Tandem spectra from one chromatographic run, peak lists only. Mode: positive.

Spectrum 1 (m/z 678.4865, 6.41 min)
133.086(17)
138.131(9)
145.110(9)
247.204(9)
273.159(10)
335.255(13)
337.103(17)
337.203(10)
339.161(11)
365.132(42)
379.166(11)
661.447(15)
662.450(17)
678.479(100)

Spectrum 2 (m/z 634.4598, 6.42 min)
121.059(20)
175.093(24)
177.109(38)
221.135(24)
247.207(22)
272.982(18)
317.188(18)
318.234(18)
337.100(33)
339.159(51)
340.153(31)
350.712(19)
617.422(100)
618.425(44)

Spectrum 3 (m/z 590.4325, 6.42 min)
124.081(10)
133.086(34)
194.101(10)
235.160(10)
271.106(11)
275.128(9)
283.270(11)
387.210(10)
430.255(10)
447.258(22)
573.396(50)
574.401(21)
575.406(12)
590.424(100)

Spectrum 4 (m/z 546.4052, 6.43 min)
133.087(21)
178.118(10)
209.116(23)
221.137(12)
291.231(36)
330.215(18)
403.229(27)
404.234(20)
422.807(10)
529.369(85)
530.377(25)
531.378(20)
543.381(10)
546.400(100)

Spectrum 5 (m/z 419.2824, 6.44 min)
105.035(100)
163.077(83)
199.119(83)
259.065(87)
270.017(87)
301.130(100)
362.145(87)
403.291(74)
411.228(100)
417.253(83)
417.307(78)

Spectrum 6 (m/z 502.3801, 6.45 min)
133.086(13)
134.093(13)
177.110(17)
265.163(16)
291.230(19)
335.256(14)
359.207(86)
360.210(19)
407.334(86)
408.340(15)
424.362(65)
485.347(100)
486.348(40)
487.357(14)

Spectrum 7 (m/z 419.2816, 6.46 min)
105.033(10)
106.036(5)
112.090(6)
163.074(18)
164.081(5)
173.134(5)
189.161(4)
207.137(4)
211.093(5)
239.119(5)
239.162(4)
275.237(4)
383.326(5)
419.276(100)

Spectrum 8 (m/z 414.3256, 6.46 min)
121.063(15)
130.044(7)
130.074(7)
133.083(9)
155.061(7)
165.090(11)
179.104(6)
183.107(7)
267.150(8)
271.152(100)
272.155(20)
273.166(8)
369.159(12)
397.296(16)

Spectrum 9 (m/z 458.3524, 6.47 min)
108.963(7)
121.063(9)
133.085(13)
175.007(8)
177.110(15)
243.150(7)
247.202(8)
289.254(9)
291.229(9)
315.179(100)
316.182(23)
354.124(8)
441.319(78)
442.318(22)

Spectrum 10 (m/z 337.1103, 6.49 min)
194.991(74)
199.144(78)
207.146(89)
213.213(100)
296.214(74)
319.235(85)
335.178(59)

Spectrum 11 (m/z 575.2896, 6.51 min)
142.938(5)
149.055(5)
195.061(5)
319.225(5)
337.113(4)
365.138(7)
383.245(4)
455.328(5)
471.327(4)
472.811(4)
488.740(4)
496.413(4)
573.397(8)
575.283(100)

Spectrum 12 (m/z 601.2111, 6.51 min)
105.031(8)
128.931(6)
133.085(6)
168.104(6)
188.104(6)
212.146(6)
233.072(10)
261.114(8)
294.188(6)
299.270(6)
312.191(7)
365.137(8)
597.460(9)
601.204(100)

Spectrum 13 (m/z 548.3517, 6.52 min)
177.114(12)
193.111(9)
195.116(9)
213.220(15)
283.173(15)
363.305(13)
451.359(69)
452.365(37)
453.379(15)
468.388(100)
469.392(30)
470.388(11)
529.368(22)
546.405(9)

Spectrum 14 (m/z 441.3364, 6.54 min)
243.146(19)
309.113(13)
348.719(24)
349.218(16)
351.197(14)
432.817(100)
433.316(23)
433.821(27)
435.218(14)
435.293(77)
435.797(29)
439.329(12)
439.378(17)
439.821(16)

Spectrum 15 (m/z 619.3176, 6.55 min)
133.086(48)
142.934(39)
151.037(47)
177.113(59)
239.081(32)
253.166(27)
265.106(28)
269.246(39)
275.194(33)
319.228(31)
429.250(29)
499.357(100)
616.492(36)
617.152(30)

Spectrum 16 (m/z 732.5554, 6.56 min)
133.085(7)
161.120(3)
177.111(4)
221.136(3)
257.249(3)
283.260(4)
285.768(2)
301.271(3)
462.296(2)
547.333(3)
646.435(2)
715.522(16)
716.517(7)
732.545(100)

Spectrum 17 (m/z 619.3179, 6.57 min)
133.084(8)
142.936(4)
177.048(5)
195.059(3)
243.122(5)
265.101(6)
287.143(4)
309.132(4)
455.340(3)
499.361(18)
500.366(6)
540.440(4)
547.335(4)
619.310(100)

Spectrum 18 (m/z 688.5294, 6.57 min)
133.083(4)
177.113(6)
221.137(7)
250.973(3)
265.158(4)
284.261(3)
309.194(5)
397.243(8)
503.301(4)
671.496(21)
672.498(7)
673.491(5)
685.519(4)
688.520(100)

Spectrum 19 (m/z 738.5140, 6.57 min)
133.088(7)
141.076(5)
189.128(5)
255.154(6)
256.168(5)
261.223(5)
269.250(7)
283.262(7)
310.192(5)
498.768(6)
717.508(10)
734.544(9)
735.555(7)
738.503(100)

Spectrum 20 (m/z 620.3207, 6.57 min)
142.936(37)
221.070(43)
239.087(68)
283.261(61)
287.147(68)
340.258(36)
427.297(41)
438.256(34)
455.325(62)
480.207(33)
499.363(100)
500.361(54)
539.357(43)
539.416(66)

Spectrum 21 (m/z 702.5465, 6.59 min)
114.001(19)
133.084(26)
163.076(19)
251.083(19)
283.265(27)
365.135(46)
370.739(19)
387.266(20)
595.404(20)
605.428(100)
685.511(54)
686.516(27)
688.544(21)
699.406(22)

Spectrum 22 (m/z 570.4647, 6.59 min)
113.130(16)
133.086(73)
175.099(19)
221.136(24)
265.146(16)
283.262(19)
297.238(17)
315.285(24)
327.197(18)
371.228(30)
553.425(100)
554.439(49)
555.436(22)
568.670(17)

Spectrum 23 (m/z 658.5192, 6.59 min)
133.087(10)
309.184(9)
365.136(9)
366.137(12)
375.254(10)
394.173(9)
459.274(14)
543.389(13)
561.394(100)
562.400(22)
563.404(22)
577.388(9)
641.481(23)
642.482(17)

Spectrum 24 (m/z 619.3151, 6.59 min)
124.086(28)
133.085(37)
176.150(25)
239.150(39)
265.167(37)
283.253(34)
304.160(26)
339.258(29)
371.220(34)
539.421(55)
540.412(40)
616.485(41)
617.696(26)
619.312(100)

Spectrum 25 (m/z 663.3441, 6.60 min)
133.081(4)
142.935(5)
177.109(3)
239.080(4)
283.262(8)
349.176(3)
430.255(3)
543.386(12)
544.390(11)
562.393(3)
563.396(3)
583.444(7)
659.509(3)
663.336(100)

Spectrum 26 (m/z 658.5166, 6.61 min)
168.104(8)
183.075(10)
283.263(11)
315.285(8)
365.138(8)
543.378(15)
561.397(44)
561.462(9)
562.404(11)
563.406(9)
577.376(15)
641.482(26)
642.484(12)
658.507(100)

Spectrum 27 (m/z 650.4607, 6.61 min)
89.063(14)
165.047(12)
283.262(21)
284.268(14)
318.205(11)
337.101(36)
358.673(12)
365.137(12)
383.191(12)
462.279(13)
565.639(12)
630.465(13)
648.737(13)
650.452(100)

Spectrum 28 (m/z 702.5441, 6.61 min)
133.085(6)
155.078(5)
177.108(8)
283.259(8)
329.811(6)
365.132(7)
369.224(5)
587.411(15)
601.473(5)
605.424(100)
606.423(38)
607.434(8)
685.502(14)
686.515(6)

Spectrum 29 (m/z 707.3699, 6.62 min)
243.115(5)
365.136(19)
366.136(7)
403.795(5)
587.411(23)
588.416(16)
606.424(8)
607.436(6)
627.465(7)
628.468(7)
703.579(5)
704.533(10)
705.537(5)
707.359(100)

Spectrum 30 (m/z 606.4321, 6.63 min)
199.124(14)
240.150(15)
266.163(23)
276.154(15)
277.100(15)
279.837(17)
283.267(26)
300.220(16)
330.186(15)
366.128(15)
433.316(15)
563.848(16)
603.396(23)
606.427(100)

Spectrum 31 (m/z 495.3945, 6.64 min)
133.085(100)
169.192(25)
177.111(42)
188.105(18)
213.218(43)
221.136(30)
239.147(20)
257.245(53)
258.249(22)
301.274(41)
327.201(76)
363.307(20)
407.334(22)
486.331(27)

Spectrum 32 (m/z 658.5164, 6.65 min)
107.089(10)
133.082(16)
177.107(17)
221.138(12)
223.150(10)
283.176(17)
283.263(35)
315.293(10)
425.341(10)
641.484(52)
642.477(14)
649.425(10)
650.956(13)
658.511(100)

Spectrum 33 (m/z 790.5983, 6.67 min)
95.083(4)
133.085(5)
146.091(4)
283.261(7)
341.271(4)
356.229(4)
441.253(5)
569.950(4)
693.476(12)
694.477(4)
773.564(12)
774.564(9)
783.003(7)
790.588(100)

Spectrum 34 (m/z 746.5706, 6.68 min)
131.066(3)
177.108(5)
183.208(4)
283.261(8)
285.274(3)
297.831(3)
353.200(5)
495.797(3)
729.536(12)
730.541(7)
731.544(6)
738.982(6)
741.454(4)
746.560(100)

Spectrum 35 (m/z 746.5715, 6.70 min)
131.070(4)
133.083(5)
283.262(6)
296.155(4)
298.098(4)
525.284(5)
547.331(4)
609.584(4)
642.674(4)
729.537(13)
730.535(8)
738.977(9)
739.965(5)
746.561(100)

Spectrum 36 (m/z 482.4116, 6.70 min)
103.038(8)
112.084(9)
183.204(8)
188.099(8)
227.233(8)
271.268(12)
283.173(47)
284.175(12)
315.291(19)
325.194(9)
422.729(13)
424.214(8)
465.375(100)
466.383(21)

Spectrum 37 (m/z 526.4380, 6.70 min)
133.087(19)
157.105(10)
177.113(21)
178.120(17)
221.141(14)
265.168(21)
327.199(40)
328.198(25)
425.226(9)
425.255(9)
428.262(9)
509.403(100)
510.403(24)
511.413(14)

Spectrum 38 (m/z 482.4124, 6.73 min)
131.066(8)
133.085(22)
177.109(21)
183.214(14)
265.164(14)
283.174(89)
284.180(15)
315.287(8)
384.233(8)
400.307(9)
465.376(100)
466.376(37)
467.381(9)
482.405(22)

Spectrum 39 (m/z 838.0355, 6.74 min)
133.084(21)
177.111(13)
283.260(100)
284.266(23)
331.176(11)
377.209(12)
393.210(12)
481.270(12)
525.290(18)
834.612(36)
835.545(48)
835.624(31)
836.051(72)
838.027(99)

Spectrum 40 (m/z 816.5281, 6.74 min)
111.046(10)
133.087(12)
283.261(100)
285.275(10)
287.140(12)
311.292(15)
415.243(12)
481.253(23)
697.358(11)
774.457(18)
805.034(11)
813.540(60)
814.036(59)
814.552(21)

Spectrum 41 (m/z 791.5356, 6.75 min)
97.100(10)
133.085(54)
137.061(15)
161.115(10)
177.113(22)
221.137(14)
283.261(98)
284.261(26)
375.199(18)
669.090(11)
669.395(17)
679.363(14)
783.016(12)
791.528(100)

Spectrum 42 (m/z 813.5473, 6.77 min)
133.086(11)
177.112(9)
221.137(7)
261.131(6)
283.262(100)
284.267(38)
305.161(10)
311.293(9)
349.183(6)
415.257(6)
437.242(10)
805.008(7)
807.496(7)
813.537(61)

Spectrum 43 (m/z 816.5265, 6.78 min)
133.085(25)
261.126(10)
283.263(100)
284.265(23)
349.184(11)
375.198(8)
437.236(8)
774.979(8)
805.015(7)
806.024(8)
813.542(55)
814.040(37)
814.539(19)
816.516(52)

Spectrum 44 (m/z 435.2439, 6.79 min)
97.102(9)
117.088(13)
133.083(22)
177.162(9)
183.209(10)
239.146(69)
264.082(9)
271.021(9)
279.159(10)
355.282(84)
356.289(22)
406.790(10)
421.351(100)
422.355(19)

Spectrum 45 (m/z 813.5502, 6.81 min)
133.086(17)
134.087(5)
155.068(5)
199.093(5)
255.230(18)
283.169(5)
283.261(100)
284.264(10)
287.146(4)
481.256(8)
551.310(4)
811.436(5)
811.531(6)
813.538(51)

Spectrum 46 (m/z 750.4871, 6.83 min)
177.112(8)
283.262(100)
284.266(34)
349.181(8)
641.390(8)
641.710(8)
738.989(10)
739.985(10)
741.478(10)
746.557(8)
747.498(43)
748.003(40)
748.502(32)
750.476(41)

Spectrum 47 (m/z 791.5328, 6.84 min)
133.085(8)
155.067(5)
243.119(6)
263.145(5)
283.261(100)
284.264(16)
437.227(8)
471.204(4)
481.262(6)
783.008(8)
783.510(7)
785.493(6)
788.484(4)
791.521(87)

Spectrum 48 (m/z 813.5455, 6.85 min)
133.084(13)
175.097(3)
177.111(5)
239.236(4)
261.129(3)
283.262(100)
284.265(21)
481.252(5)
730.444(3)
774.466(4)
807.491(5)
807.992(3)
809.513(3)
813.534(44)

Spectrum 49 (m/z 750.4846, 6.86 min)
133.084(18)
134.088(7)
199.096(7)
262.130(8)
283.262(100)
284.264(19)
285.272(8)
738.991(13)
741.463(10)
741.961(20)
747.493(60)
748.001(42)
748.500(38)
750.477(59)

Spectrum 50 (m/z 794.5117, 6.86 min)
133.084(15)
283.263(100)
284.264(36)
285.270(7)
309.188(5)
349.180(5)
437.226(6)
784.025(7)
790.584(6)
791.443(7)
791.523(59)
792.026(44)
792.522(27)
794.503(53)

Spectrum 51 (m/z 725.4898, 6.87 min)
111.041(11)
133.085(18)
144.077(8)
155.076(7)
243.119(9)
283.176(9)
283.262(100)
284.264(34)
383.181(7)
399.156(10)
525.282(10)
716.975(29)
717.474(8)
725.484(85)

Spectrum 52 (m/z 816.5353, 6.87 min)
133.085(20)
137.058(6)
175.090(6)
255.229(15)
283.262(100)
284.264(24)
285.264(8)
331.169(7)
774.464(7)
805.029(6)
805.516(7)
813.537(44)
814.040(50)
814.536(26)

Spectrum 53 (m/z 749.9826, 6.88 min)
133.086(15)
205.872(6)
239.234(7)
283.262(100)
284.266(19)
349.175(6)
437.233(7)
738.986(9)
741.461(7)
741.968(7)
746.564(9)
747.497(72)
748.000(47)
749.975(76)

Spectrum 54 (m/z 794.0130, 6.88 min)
133.084(16)
177.109(10)
283.262(100)
284.266(18)
375.201(7)
393.211(5)
481.261(5)
752.451(5)
783.510(5)
785.484(5)
790.591(10)
791.525(44)
792.029(43)
794.001(51)

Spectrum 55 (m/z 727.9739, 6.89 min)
133.084(18)
155.067(13)
199.098(12)
219.128(8)
255.228(9)
281.253(10)
283.263(100)
284.264(33)
375.215(14)
716.970(15)
717.469(11)
719.953(11)
725.481(64)
725.984(52)

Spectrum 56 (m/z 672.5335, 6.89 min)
115.110(19)
116.114(7)
117.097(10)
173.153(47)
174.162(7)
231.196(31)
251.189(7)
269.165(7)
283.260(27)
289.237(7)
405.321(9)
655.499(18)
656.502(19)
672.524(100)

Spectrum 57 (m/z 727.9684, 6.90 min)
133.085(20)
155.078(7)
255.231(27)
283.176(8)
283.262(100)
284.267(20)
285.269(10)
383.176(8)
543.379(7)
716.972(17)
717.469(15)
719.462(6)
725.482(60)
725.990(19)

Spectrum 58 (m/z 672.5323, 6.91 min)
115.111(17)
173.153(30)
174.159(11)
175.133(6)
231.195(22)
233.177(8)
255.234(7)
283.261(18)
289.237(8)
290.242(7)
655.497(18)
656.505(8)
657.505(9)
672.526(100)

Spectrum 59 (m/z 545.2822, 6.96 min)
147.119(78)
153.059(81)
189.114(69)
196.056(81)
231.102(72)
260.116(75)
310.129(75)
317.172(81)
337.108(75)
377.260(72)
421.346(97)
441.321(84)
466.409(100)
543.369(69)

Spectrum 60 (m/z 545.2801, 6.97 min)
142.938(100)
195.066(37)
211.206(33)
258.176(32)
280.132(45)
293.118(34)
315.190(36)
318.212(32)
333.236(32)
441.311(42)
465.368(71)
466.411(99)
491.370(40)
542.506(33)

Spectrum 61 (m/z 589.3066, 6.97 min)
142.937(100)
146.096(47)
195.058(58)
209.156(45)
282.123(49)
304.196(47)
327.198(68)
333.238(64)
350.180(45)
379.746(45)
470.344(94)
485.351(96)
510.439(66)
587.397(64)

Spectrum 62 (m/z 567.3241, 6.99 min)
159.986(9)
181.183(8)
221.135(9)
223.086(8)
315.292(8)
353.207(8)
370.853(9)
371.225(18)
443.913(9)
487.360(100)
488.361(48)
489.368(17)
515.363(9)
553.430(14)

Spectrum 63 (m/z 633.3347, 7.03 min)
95.083(41)
127.042(39)
142.935(42)
239.087(54)
243.117(39)
425.272(37)
499.097(42)
513.371(100)
553.353(42)
553.419(37)
623.443(54)
630.250(38)
631.256(38)
631.451(54)

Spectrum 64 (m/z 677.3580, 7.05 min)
201.121(7)
261.130(8)
265.098(12)
275.138(7)
311.292(12)
326.986(9)
337.100(10)
365.134(30)
504.106(8)
514.389(7)
524.808(7)
535.833(8)
557.400(35)
677.353(100)

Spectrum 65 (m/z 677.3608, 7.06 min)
133.085(52)
221.129(43)
283.266(31)
309.191(47)
311.292(35)
337.102(75)
338.102(44)
365.133(100)
366.139(56)
557.402(96)
558.398(44)
575.398(35)
597.469(38)
675.461(45)

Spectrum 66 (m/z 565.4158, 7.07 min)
102.068(10)
133.086(11)
243.179(10)
283.252(9)
333.184(13)
393.794(9)
405.751(9)
486.185(9)
529.377(10)
556.897(19)
557.385(23)
557.895(16)
563.334(10)
565.408(100)

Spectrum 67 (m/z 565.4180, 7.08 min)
102.068(10)
133.086(20)
177.111(12)
333.188(10)
392.860(10)
506.162(11)
514.378(14)
516.853(10)
556.908(12)
557.395(24)
557.893(14)
559.371(16)
560.187(10)
565.410(100)

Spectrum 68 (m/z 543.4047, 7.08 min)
133.084(9)
311.293(8)
313.204(8)
317.731(6)
494.847(15)
495.331(9)
497.304(8)
534.884(9)
535.385(15)
535.887(19)
537.358(8)
541.391(8)
541.444(10)
543.399(100)

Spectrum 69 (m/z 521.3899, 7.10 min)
124.083(19)
133.083(21)
259.120(14)
274.169(14)
414.756(18)
415.256(23)
460.164(21)
470.360(21)
512.870(100)
513.373(41)
513.875(28)
515.350(42)
515.856(35)
519.371(17)

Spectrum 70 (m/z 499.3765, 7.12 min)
133.083(11)
177.109(8)
341.238(8)
384.233(9)
421.194(11)
465.319(12)
482.340(8)
490.859(80)
490.912(12)
491.362(41)
491.854(16)
493.328(22)
493.831(13)
499.369(100)

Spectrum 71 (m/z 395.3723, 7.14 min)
105.064(45)
107.083(28)
113.128(31)
133.098(82)
143.081(38)
145.100(81)
147.117(92)
149.131(38)
159.115(100)
161.129(36)
213.161(35)
255.211(44)
301.281(36)
326.154(42)

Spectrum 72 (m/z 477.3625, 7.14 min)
111.080(7)
133.085(12)
219.103(7)
254.141(7)
439.171(8)
457.180(7)
463.285(7)
468.845(100)
469.346(42)
470.358(7)
471.324(22)
471.822(18)
472.330(10)
477.357(54)

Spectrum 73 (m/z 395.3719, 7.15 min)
107.085(6)
121.098(6)
130.076(6)
133.100(14)
141.111(6)
145.101(18)
147.114(7)
159.114(13)
221.227(7)
255.206(7)
275.270(9)
296.254(8)
299.269(6)
395.366(100)

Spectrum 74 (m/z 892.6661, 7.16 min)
177.111(3)
196.126(4)
221.153(4)
312.226(4)
475.891(5)
551.311(4)
688.331(4)
792.627(3)
875.623(5)
876.630(4)
877.003(4)
885.577(5)
888.012(4)
892.656(100)

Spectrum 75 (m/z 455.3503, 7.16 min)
149.135(10)
285.277(11)
340.204(14)
397.259(12)
418.338(11)
431.263(10)
438.816(12)
446.832(100)
447.333(32)
447.831(14)
449.233(12)
449.309(65)
449.812(24)
455.345(49)

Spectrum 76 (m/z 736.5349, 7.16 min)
173.150(7)
221.144(4)
234.177(4)
249.118(5)
303.170(5)
311.291(9)
312.298(7)
455.809(5)
555.299(5)
649.872(6)
730.989(5)
732.586(5)
733.434(5)
736.524(100)

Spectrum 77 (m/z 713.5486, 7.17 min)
115.112(35)
117.090(11)
133.084(14)
173.153(100)
174.159(14)
175.132(13)
221.137(11)
231.195(25)
232.197(12)
233.173(14)
249.209(9)
289.235(20)
311.294(13)
407.307(15)

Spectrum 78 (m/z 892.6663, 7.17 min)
168.055(7)
186.116(8)
265.184(7)
311.288(19)
432.308(7)
455.291(8)
539.221(7)
602.874(9)
875.437(7)
875.650(15)
877.653(9)
885.102(7)
886.650(8)
892.654(100)

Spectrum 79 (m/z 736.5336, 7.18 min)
181.122(7)
212.129(8)
227.936(8)
251.818(7)
283.265(8)
311.293(18)
313.299(9)
389.282(7)
397.211(7)
545.314(7)
556.593(7)
733.563(11)
734.459(8)
736.527(100)

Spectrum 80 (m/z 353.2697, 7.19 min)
101.036(58)
105.072(62)
140.980(75)
214.175(58)
217.035(77)
227.052(90)
265.168(58)
268.974(70)
295.209(55)
295.280(77)
313.183(75)
313.295(80)
329.166(55)
331.293(100)

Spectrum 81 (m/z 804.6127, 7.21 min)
133.085(3)
177.110(6)
201.113(3)
221.138(5)
285.279(3)
311.289(8)
353.213(3)
415.249(3)
787.579(10)
788.586(4)
797.030(5)
799.501(4)
800.008(3)
804.604(100)

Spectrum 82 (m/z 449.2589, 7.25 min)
101.947(3)
123.117(4)
129.148(4)
133.086(4)
239.153(8)
240.149(4)
281.241(7)
369.297(100)
370.299(23)
371.293(11)
397.306(4)
407.315(4)
431.310(5)
435.366(12)

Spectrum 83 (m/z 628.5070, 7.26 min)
133.085(14)
177.109(10)
265.162(10)
283.262(76)
284.266(16)
285.279(8)
311.295(10)
353.218(8)
611.470(39)
612.476(16)
619.910(22)
622.388(11)
622.888(7)
628.498(100)

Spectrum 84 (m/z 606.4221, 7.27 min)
133.084(9)
283.262(84)
284.267(38)
311.293(18)
435.213(6)
550.213(6)
597.716(7)
597.900(18)
598.403(19)
601.377(6)
603.412(11)
603.725(13)
604.046(7)
606.415(100)

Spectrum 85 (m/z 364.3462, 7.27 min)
106.036(48)
142.167(48)
151.096(100)
204.078(38)
242.882(38)
243.100(74)
309.209(38)
314.683(42)
320.298(48)

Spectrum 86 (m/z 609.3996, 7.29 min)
133.085(15)
177.110(7)
283.262(100)
284.266(24)
311.292(8)
369.298(7)
597.895(14)
598.406(9)
598.889(10)
605.716(6)
606.414(54)
606.915(60)
607.046(6)
607.418(34)

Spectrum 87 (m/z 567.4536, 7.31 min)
133.085(19)
177.114(9)
239.232(6)
252.123(5)
283.262(100)
284.265(22)
285.273(6)
311.288(7)
371.229(5)
556.352(7)
556.854(7)
564.861(6)
565.365(12)
565.871(5)

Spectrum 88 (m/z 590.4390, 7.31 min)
133.086(15)
155.095(11)
177.110(26)
227.133(18)
239.236(13)
283.264(100)
284.267(30)
284.832(11)
285.266(13)
311.294(29)
327.290(11)
399.239(12)
587.377(18)
587.892(12)

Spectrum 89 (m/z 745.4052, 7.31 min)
205.079(4)
212.137(3)
232.077(11)
233.073(4)
250.093(3)
251.087(4)
311.294(9)
312.295(4)
384.192(100)
385.194(33)
386.192(8)
402.199(4)
636.375(3)
733.452(4)

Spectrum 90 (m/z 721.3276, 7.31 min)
133.085(48)
221.135(45)
232.077(63)
233.065(48)
240.119(37)
250.087(76)
311.294(100)
317.929(39)
365.138(46)
379.204(34)
463.897(34)
515.021(34)
711.448(68)
714.138(48)

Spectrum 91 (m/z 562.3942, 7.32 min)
99.041(3)
133.084(9)
177.113(3)
283.262(100)
284.266(27)
285.269(6)
311.295(4)
331.173(3)
553.875(22)
554.376(26)
554.871(9)
556.350(20)
556.857(5)
562.386(92)

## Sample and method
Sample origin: Homo sapiens
Instrument: maXis
Preparation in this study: Skin swab extracts analysed by LC-MS/MS on a Bruker maXis qTOF; reference samples (standards, microbial cultures) run in the same way.
Study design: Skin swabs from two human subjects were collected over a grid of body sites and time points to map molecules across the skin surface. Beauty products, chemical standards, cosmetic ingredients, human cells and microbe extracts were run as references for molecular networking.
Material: skin swab
Data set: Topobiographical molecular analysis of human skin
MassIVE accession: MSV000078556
